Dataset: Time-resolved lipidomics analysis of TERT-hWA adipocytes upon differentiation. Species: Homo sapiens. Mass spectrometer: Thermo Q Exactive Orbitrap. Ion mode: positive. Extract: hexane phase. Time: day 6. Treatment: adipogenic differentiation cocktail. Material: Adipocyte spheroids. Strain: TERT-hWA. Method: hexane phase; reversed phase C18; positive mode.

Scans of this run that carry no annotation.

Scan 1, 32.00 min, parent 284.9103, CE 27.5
62.9826 45
63.0005 81
80.9486 100
81.0110 25
90.9774 41
97.0075 4
98.9848 61
125.0003 64
130.9695 4
148.9355 5
149.0190 5
159.0420 14
160.9769 99
185.0578 15
186.9926 12
221.0345 20
222.9693 78
283.0266 5

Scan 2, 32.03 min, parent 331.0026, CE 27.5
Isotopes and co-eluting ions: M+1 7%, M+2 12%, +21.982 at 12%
65.9765 7
80.9486 18
90.9774 2
98.9848 100
116.9952 3
159.0210 3
159.0421 28
164.9232 2
174.9926 7
176.9897 13
178.9025 10
215.0839 3
237.0473 2

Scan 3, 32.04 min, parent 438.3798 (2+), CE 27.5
62.9826 4
65.6222 33
80.9486 21
89.0604 69
90.9773 16
97.0083 10
107.0707 5
107.9673 13
133.0863 89
149.1175 8
151.0966 6
158.9644 12
177.1124 16
195.1234 9
216.9229 22
226.9516 7
239.1493 100
243.9425 4

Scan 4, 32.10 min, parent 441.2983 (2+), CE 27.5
66.4142 3
66.4163 11
66.4193 2
66.4235 2
66.4261 2
80.9487 2
97.0070 5
102.0919 7
123.1172 2
179.1349 2
200.5098 2
216.1234 4
236.9880 2
315.1573 9
334.7278 4
416.1476 2
441.2988 100
699.4088 2

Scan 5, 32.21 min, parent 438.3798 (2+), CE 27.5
66.3637 9
66.3657 7
80.9486 20
89.0604 68
90.9773 15
97.0069 6
102.1283 5
107.0708 5
107.9674 13
133.0863 85
149.1174 10
151.0967 10
158.9642 12
177.1126 16
195.1234 8
216.9233 18
239.1493 100
243.9419 5

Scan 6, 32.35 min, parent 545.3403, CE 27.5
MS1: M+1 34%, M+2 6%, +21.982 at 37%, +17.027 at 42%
90.9773 19
97.0069 8
158.9644 13
178.9023 4
204.9541 4
226.9520 9
232.9105 14
251.0471 6
272.9416 4
300.8984 6
307.1098 31
363.1727 100
367.1670 9
419.2355 21
423.2303 28
433.2147 10
479.2925 7
489.2785 6

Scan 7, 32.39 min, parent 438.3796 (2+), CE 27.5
62.9826 4
66.3641 14
66.3661 4
71.0864 4
80.9486 21
89.0604 71
90.9773 15
97.0085 4
107.0709 8
107.9673 14
133.0863 100
149.1176 8
151.0969 13
158.9643 11
177.1127 21
195.1235 7
216.9233 16
239.1495 89

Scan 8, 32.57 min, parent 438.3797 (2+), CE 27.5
80.9486 19
89.0604 65
90.9773 12
97.0056 9
97.0091 7
102.1283 5
107.0710 5
107.9673 11
133.0862 91
149.1176 9
151.0969 9
158.9644 12
177.1125 17
195.1225 12
216.9231 19
226.9518 9
229.6780 4
239.1494 100

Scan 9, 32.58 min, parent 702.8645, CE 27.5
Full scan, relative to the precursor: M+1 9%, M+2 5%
90.9773 12
158.9644 18
226.9519 100
294.9391 3
362.9270 7

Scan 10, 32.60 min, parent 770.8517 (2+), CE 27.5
158.9644 13
226.9519 100
294.9395 7
362.9270 27
430.9147 11

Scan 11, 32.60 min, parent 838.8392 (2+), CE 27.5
158.9644 11
226.9519 100
294.9395 11
362.9270 50
430.9147 29
498.9025 4
566.8900 3

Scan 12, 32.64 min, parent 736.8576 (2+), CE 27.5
158.9644 32
226.9519 100
294.9393 7
362.9268 37
430.9147 31
498.9023 8
566.8901 4

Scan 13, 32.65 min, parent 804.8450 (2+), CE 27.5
158.9644 32
226.9519 100
294.9395 8
362.9269 43
430.9148 44
498.9022 12
566.8902 9
634.8776 4
702.8631 3

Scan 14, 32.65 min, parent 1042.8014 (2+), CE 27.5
158.9644 12
226.9519 100
294.9395 13
362.9270 84
430.9148 85
498.9023 19
566.8899 13
634.8773 7
702.8647 7
770.8520 5
838.8395 3

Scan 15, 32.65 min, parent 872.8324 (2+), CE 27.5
158.9645 29
226.9519 100
294.9395 8
362.9270 43
430.9149 53
498.9025 18
566.8900 16
634.8774 8
702.8652 7
770.8513 3

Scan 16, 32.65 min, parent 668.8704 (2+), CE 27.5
158.9644 34
226.9519 100
294.9395 7
362.9269 29
430.9149 21
498.9021 3

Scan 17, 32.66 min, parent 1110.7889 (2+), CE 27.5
158.9644 12
226.9519 85
294.9397 13
362.9270 84
430.9149 100
498.9025 26
566.8898 19
634.8774 12
702.8649 10
770.8524 6
838.8401 4
906.8279 3

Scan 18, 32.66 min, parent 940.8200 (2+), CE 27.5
158.9644 33
226.9519 100
294.9395 8
362.9270 45
430.9149 64
498.9025 22
566.8900 25
634.8777 16
702.8652 12
770.8521 7
838.8436 3

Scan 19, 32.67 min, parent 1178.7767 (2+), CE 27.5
226.9520 71
294.9396 9
362.9271 72
430.9149 100
498.9026 33
566.8900 25
634.8775 14
702.8650 13
770.8522 9
838.8405 6
906.8276 5
974.8187 2

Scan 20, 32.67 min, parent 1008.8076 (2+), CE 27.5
158.9644 36
226.9519 100
227.9553 2
294.9398 7
362.9271 45
430.9149 65
498.9024 24
566.8900 31
634.8773 21
702.8648 22
770.8520 13
838.8418 8
906.8264 3

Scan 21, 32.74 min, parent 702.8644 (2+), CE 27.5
158.9644 12
226.9519 100
294.9395 5
362.9270 17
430.9149 5

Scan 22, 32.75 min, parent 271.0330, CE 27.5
57.0708 3
73.0293 4
77.9378 3
97.0070 7
135.0032 100
159.0212 14
171.0636 5
175.8458 3
254.1124 4

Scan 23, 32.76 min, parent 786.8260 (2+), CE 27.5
158.9646 5
174.9383 13
226.9519 37
242.9259 100
258.9004 2
294.9399 4
310.9125 10
362.9269 14
378.9012 19
430.9149 4
446.8897 9
659.1279 2
1440.9858 2

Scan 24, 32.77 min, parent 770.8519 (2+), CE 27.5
158.9644 12
226.9520 100
294.9395 8
362.9270 28
430.9148 12

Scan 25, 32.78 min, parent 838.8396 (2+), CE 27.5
158.9644 10
226.9519 100
294.9397 11
362.9271 49
430.9149 27
498.9024 5
566.8898 2

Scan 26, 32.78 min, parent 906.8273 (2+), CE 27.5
158.9644 11
226.9519 100
294.9394 12
362.9269 55
430.9149 39
498.9026 7
566.8890 4
634.8784 2

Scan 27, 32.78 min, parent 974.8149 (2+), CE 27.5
158.9643 13
226.9519 100
294.9395 14
362.9271 65
430.9149 52
498.9023 11
566.8903 7
634.8785 3
702.8644 4
770.8535 2

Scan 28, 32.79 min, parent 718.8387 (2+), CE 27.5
106.9510 12
158.9643 7
174.9384 10
226.9519 40
242.9259 100
310.9137 6
339.3837 2
362.9266 7
378.9023 15
386.5835 2
430.9151 2
502.3259 2
507.2414 2
514.9249 2
576.4108 2
650.3211 2
936.8821 2

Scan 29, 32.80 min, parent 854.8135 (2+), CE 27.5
158.9644 14
174.9380 9
196.3276 2
226.9518 54
242.9259 100
274.1242 2
294.9390 4
310.9126 13
362.9270 21
378.9011 45
425.5166 2
430.9143 17
446.8885 22
498.9027 3
610.7803 3
831.7089 3
1022.1729 3
1085.8065 3

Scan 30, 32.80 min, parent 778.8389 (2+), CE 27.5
158.9642 20
174.9383 15
226.9519 100
236.2809 5
242.9256 49
267.4989 5
294.9400 6
362.8819 5
362.9262 49
378.9032 6
430.9145 35
446.8904 8
498.9031 9
566.8875 5
670.8500 6
750.0499 5
944.8099 5
1168.0013 6

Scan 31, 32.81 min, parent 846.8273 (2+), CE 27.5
158.9644 27
174.9387 10
226.9519 100
234.8946 6
242.9261 54
294.9399 8
300.7503 6
330.7936 6
362.9269 44
368.8841 6
378.9012 13
430.9150 59
446.8895 16
498.9039 22
506.8609 7
566.8909 19
1368.6429 6
1503.8485 6

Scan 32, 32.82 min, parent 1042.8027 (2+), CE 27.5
158.9644 11
226.9519 100
228.9176 3
294.9395 14
362.9270 86
430.8846 2
430.9148 93
430.9446 2
498.9024 19
566.8896 12
634.8765 5
702.8651 6
770.8513 3
838.8447 2

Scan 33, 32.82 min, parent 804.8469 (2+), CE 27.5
158.9644 35
206.1243 3
226.9519 100
229.0570 4
264.8669 3
270.9787 2
294.9399 5
362.8917 3
362.9267 44
430.9150 39
498.9031 12
566.8911 10
634.8777 5
653.0182 2
744.8553 2
1133.5127 3
1276.2701 3
1330.0977 3

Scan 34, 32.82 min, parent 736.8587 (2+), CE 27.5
119.3626 3
158.9644 27
226.9519 100
228.8587 7
237.8958 3
285.5266 3
291.9626 3
294.9411 6
362.9268 36
380.8901 3
430.9147 31
464.9193 3
498.9012 7
566.8898 4
580.7982 3
720.7149 3
757.4297 3
867.1496 3

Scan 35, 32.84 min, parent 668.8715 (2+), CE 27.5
97.0061 32
97.0095 9
115.9527 5
158.9643 27
191.0892 5
226.9520 100
228.6533 11
282.3125 5
356.7999 5
362.9267 24
419.7521 5
430.9141 16
464.9191 5
498.9005 7
502.7281 5
650.1237 4
764.4949 5
971.4672 6

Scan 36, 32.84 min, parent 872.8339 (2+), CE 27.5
158.9644 33
185.3587 4
226.9520 100
242.9252 4
270.9778 4
294.9410 5
328.8258 4
362.9266 42
430.9150 46
498.9027 17
514.4141 4
566.8912 10
634.8781 7
651.7064 4
702.8639 7
709.1833 4
752.1135 4
1139.2025 4

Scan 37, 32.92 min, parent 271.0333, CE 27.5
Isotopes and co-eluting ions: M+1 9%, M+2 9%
53.0742 5
59.9989 5
61.0892 5
77.9828 6
81.0860 5
95.0861 7
97.0061 13
135.0032 100
159.0208 14
170.8872 6
219.0786 7

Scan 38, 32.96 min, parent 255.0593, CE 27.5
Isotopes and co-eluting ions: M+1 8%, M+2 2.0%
69.0706 12
71.0861 10
72.0816 13
81.0704 12
85.0657 9
95.0862 10
97.0072 33
97.0655 17
98.9849 10
117.1325 9
123.0556 18
123.1169 9
132.9390 10
135.1168 14
140.0320 13
195.1384 30
221.2089 9
255.0591 100

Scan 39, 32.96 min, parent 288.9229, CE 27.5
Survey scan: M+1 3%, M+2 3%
90.9773 100
97.0056 3
97.0084 4
220.9350 16
245.8351 2

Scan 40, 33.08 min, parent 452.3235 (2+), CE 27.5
66.4205 77
66.4225 61
80.9487 23
89.0605 55
97.0056 34
97.0087 29
145.1227 60
155.0707 59
163.1334 86
164.9212 26
180.8951 50
217.1069 39
248.8825 100
316.8699 30
317.1967 54
384.7957 35
529.1423 22
869.1956 25

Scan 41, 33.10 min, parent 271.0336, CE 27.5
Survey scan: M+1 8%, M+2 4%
54.0526 14
86.0205 14
97.0077 48
135.0032 100
193.9424 15
232.8629 17
263.0254 15

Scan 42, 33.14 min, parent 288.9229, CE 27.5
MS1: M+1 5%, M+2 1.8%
90.9773 100
97.0079 2
220.9350 15

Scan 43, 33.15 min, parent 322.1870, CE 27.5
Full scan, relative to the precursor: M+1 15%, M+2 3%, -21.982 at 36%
97.0066 100
132.0738 31
180.8952 53
187.0978 37
257.0756 37

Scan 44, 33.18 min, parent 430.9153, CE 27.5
52.9258 4
76.0577 4
76.9538 3
90.9773 54
97.0068 10
109.8595 4
158.9645 64
164.9210 28
226.9520 37
240.0369 4
294.8790 100
354.9362 11
362.8654 4

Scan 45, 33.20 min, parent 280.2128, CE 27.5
65.9744 100
82.9456 9
86.0686 8
94.9417 8
95.8591 8
97.0083 32
99.0013 7
101.0604 49
107.8832 9
149.0238 37
150.0269 36
161.9150 8
164.9208 73
218.1605 9

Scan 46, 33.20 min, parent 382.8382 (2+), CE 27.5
66.0682 42
66.0702 11
97.0060 7
125.9960 5
129.5768 5
142.9390 6
164.9209 100
184.3089 5
186.9875 5
284.8704 17
330.9112 5
366.5122 5
372.6364 5
406.1948 5
438.1712 6
549.0964 6
633.8111 5
654.8837 6

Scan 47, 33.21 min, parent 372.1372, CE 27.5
90.9772 58
97.0056 60
97.0085 59
98.9847 100
103.0396 32
174.9924 36
196.1160 27
203.7731 29
308.1833 28
336.6927 27

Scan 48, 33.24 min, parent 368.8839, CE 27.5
51.9265 4
66.0388 41
71.0909 4
80.9653 4
90.9773 9
97.0057 8
97.0088 7
145.1773 4
164.9209 100
190.7742 4
232.9083 73
300.8352 22
307.2751 4
318.8463 42
327.0789 16
336.8553 5
341.8612 8
360.8931 40

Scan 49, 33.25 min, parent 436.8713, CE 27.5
78.0879 6
85.0055 5
90.9772 15
97.0087 17
145.1200 6
158.1355 6
164.9209 71
209.9456 5
220.9352 12
232.9081 100
240.8711 6
298.0965 5
300.8358 9
300.8958 16
313.8877 6
318.8464 22
360.8930 19
368.8230 62

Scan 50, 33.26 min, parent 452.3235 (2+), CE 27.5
63.6954 17
65.9998 100
66.0018 46
89.0603 43
97.0060 40
97.0094 22
137.6122 17
145.1225 81
155.0706 53
157.0865 20
163.1332 76
217.1076 36
236.0871 17
248.8818 23
255.1594 25
317.1962 49
384.7954 47
495.8732 17

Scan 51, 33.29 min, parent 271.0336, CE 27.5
55.9743 31
81.0183 26
97.0057 61
97.0089 57
105.0623 27
135.0031 100
164.9210 34
196.1019 27
219.2519 31
228.9248 45

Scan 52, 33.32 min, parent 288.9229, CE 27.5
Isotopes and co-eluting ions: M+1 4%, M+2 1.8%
90.9773 100
97.0066 3
220.9351 18

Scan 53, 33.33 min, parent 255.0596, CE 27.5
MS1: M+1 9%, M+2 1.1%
70.0067 13
95.0862 23
97.0064 38
109.1017 16
112.9524 14
121.1019 14
123.1172 16
130.9330 15
161.1333 14
163.9725 15
167.1068 17
182.0715 13
186.9941 15
195.1386 51
197.0332 15
237.1852 18
255.0592 100

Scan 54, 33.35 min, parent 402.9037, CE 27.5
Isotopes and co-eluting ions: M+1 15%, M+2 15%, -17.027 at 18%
53.0311 11
58.9455 11
82.0165 12
90.9773 100
97.0058 26
97.0090 22
204.9575 13
213.2190 14
217.0695 15
220.9349 41

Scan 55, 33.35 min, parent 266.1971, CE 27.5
59.0500 65
87.0448 94
88.9206 40
97.0066 73
101.0603 52
115.0757 55
120.8782 38
159.1170 54
161.0600 100
203.1068 44
230.8126 38
238.1066 41
260.1163 36

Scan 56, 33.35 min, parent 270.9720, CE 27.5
54.9543 32
57.0707 37
96.8955 36
97.0070 100
100.0546 33
135.0031 77
147.9846 36
159.0208 53
225.1312 36
228.9248 72
270.9719 83

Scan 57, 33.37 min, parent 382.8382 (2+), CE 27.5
60.5618 5
63.5492 5
66.4395 9
66.4409 36
80.2370 5
93.3489 5
94.9581 5
123.1833 4
149.1998 5
164.9209 100
175.4064 5
182.5982 5
274.3054 5
276.4817 5
284.8706 24
306.3173 5
433.8488 5
580.6155 4

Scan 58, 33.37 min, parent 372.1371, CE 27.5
62.9974 6
65.9102 100
97.0057 17
97.0089 15
98.9848 13
106.8860 7
114.8545 7
124.9538 8
133.0864 7
174.9921 10
327.0786 9

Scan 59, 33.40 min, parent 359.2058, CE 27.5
56.9339 14
62.9649 13
97.0055 16
97.0083 41
101.0585 13
134.9350 13
164.9209 100
206.8155 15
222.8797 43
232.9078 16
257.0924 15

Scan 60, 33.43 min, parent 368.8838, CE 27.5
65.9998 66
69.8942 5
90.9773 22
97.0075 23
121.0733 6
164.9209 100
232.9084 57
251.0907 6
275.9859 5
299.7787 5
300.8353 44
318.8458 75
327.0777 16
336.8562 7
341.8620 13
360.8925 67

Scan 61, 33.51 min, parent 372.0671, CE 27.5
66.0584 100
66.0604 82
90.9773 16
97.0080 59
97.9950 12
98.9848 39
101.0466 17
104.9370 14
118.0832 15
174.9925 33
327.0780 21
369.1932 17

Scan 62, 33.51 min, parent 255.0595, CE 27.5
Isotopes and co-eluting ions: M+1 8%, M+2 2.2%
52.0735 18
78.9792 18
81.0706 26
83.0862 25
95.0863 30
97.0056 33
97.0089 48
109.1017 26
113.0049 19
121.1012 21
191.1434 25
195.1384 51
200.0834 18
213.9234 19
215.2257 18
237.1850 49
237.2787 19
255.0589 100

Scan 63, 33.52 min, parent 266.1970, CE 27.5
59.0499 47
71.0554 26
87.0447 72
97.0059 100
97.0093 68
101.0603 91
115.0761 37
139.8509 28
139.9544 36
159.1173 87
161.0598 81
203.1067 35
220.1326 42
242.7758 30
251.9357 33

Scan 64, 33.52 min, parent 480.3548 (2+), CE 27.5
66.7130 18
71.6832 22
90.9772 25
97.0069 100
102.2545 18
178.5965 20
192.3124 21
204.8230 19
220.5624 21
288.0789 19
352.8448 18
357.4757 19
410.4745 18
510.2112 19
538.6858 19
682.1152 23
903.0656 25
926.3279 23

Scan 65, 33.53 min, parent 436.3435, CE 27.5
89.0819 10
90.8761 11
90.9773 16
97.0072 43
149.0237 19
161.0107 11
164.9209 55
173.0151 13
220.9350 26
232.9086 45
299.2574 12
302.1089 13
318.8461 35
349.9253 13
360.8935 17
368.0417 12
368.8234 100
396.8488 12

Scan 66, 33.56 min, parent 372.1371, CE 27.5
56.0690 8
61.8878 8
65.9741 100
78.0985 8
83.9463 9
89.0142 8
90.9775 10
97.0078 31
98.9526 8
98.9848 24
120.9326 8
164.8301 8
174.9927 14
225.9963 9
251.0007 10
278.2910 9
327.0784 18

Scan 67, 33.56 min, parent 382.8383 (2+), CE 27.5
65.8462 4
66.1714 8
66.1732 38
66.5514 5
97.0057 7
97.0089 10
114.1170 4
142.9389 6
164.9209 100
235.4178 4
266.7365 4
284.8705 27
352.7003 5
510.8925 5
588.8531 5
695.3917 6
731.7983 6
745.9225 5

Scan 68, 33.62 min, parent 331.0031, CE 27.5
74.0272 6
80.9486 15
84.0927 7
84.9136 8
97.0067 18
98.9848 100
102.9963 7
106.0997 7
153.2015 8
159.0421 26
176.9894 20
278.0363 7
302.8687 25

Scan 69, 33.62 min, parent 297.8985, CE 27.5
53.0666 11
65.9058 100
65.9077 34
97.0060 32
97.0093 19
164.9212 10

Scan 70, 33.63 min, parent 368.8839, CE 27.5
83.8774 6
90.9773 25
97.0053 14
97.0085 16
152.0078 7
164.9208 100
209.0846 8
217.9355 6
232.9083 55
293.3637 7
300.8354 53
312.0760 8
318.8458 93
324.7574 7
327.0787 22
341.8619 13
360.8928 72

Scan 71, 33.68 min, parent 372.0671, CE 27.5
78.0254 30
97.0071 100
98.9847 71
119.0684 27
142.9393 35
174.9924 44
294.3693 28
327.0781 41

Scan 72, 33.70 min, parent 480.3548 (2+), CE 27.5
90.9772 53
97.0066 100
133.6165 23
156.8718 22
178.5823 28
217.3235 25
269.4600 23
278.9703 24
311.4061 28
311.7755 24
342.9616 42
350.8927 24
388.8306 27
414.0533 26
605.5797 24
745.8750 29
781.8039 28
886.4756 33

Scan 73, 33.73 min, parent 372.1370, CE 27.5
68.0569 29
80.0413 30
97.0071 100
97.1141 26
98.9848 33
101.0471 30
136.1683 31
164.9213 31
174.9926 47
237.7468 32
265.1581 31
299.0125 31
303.8954 33
304.2042 34
305.9353 31
327.0777 32

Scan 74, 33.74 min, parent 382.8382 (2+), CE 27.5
64.4834 5
66.2624 24
66.2645 18
70.8311 5
72.9851 5
97.0069 15
100.4685 5
143.0695 5
164.9208 100
203.8467 5
268.5719 5
284.8705 34
465.4517 5
469.5199 5
521.7444 5
572.1645 5
646.4006 6
646.7117 5
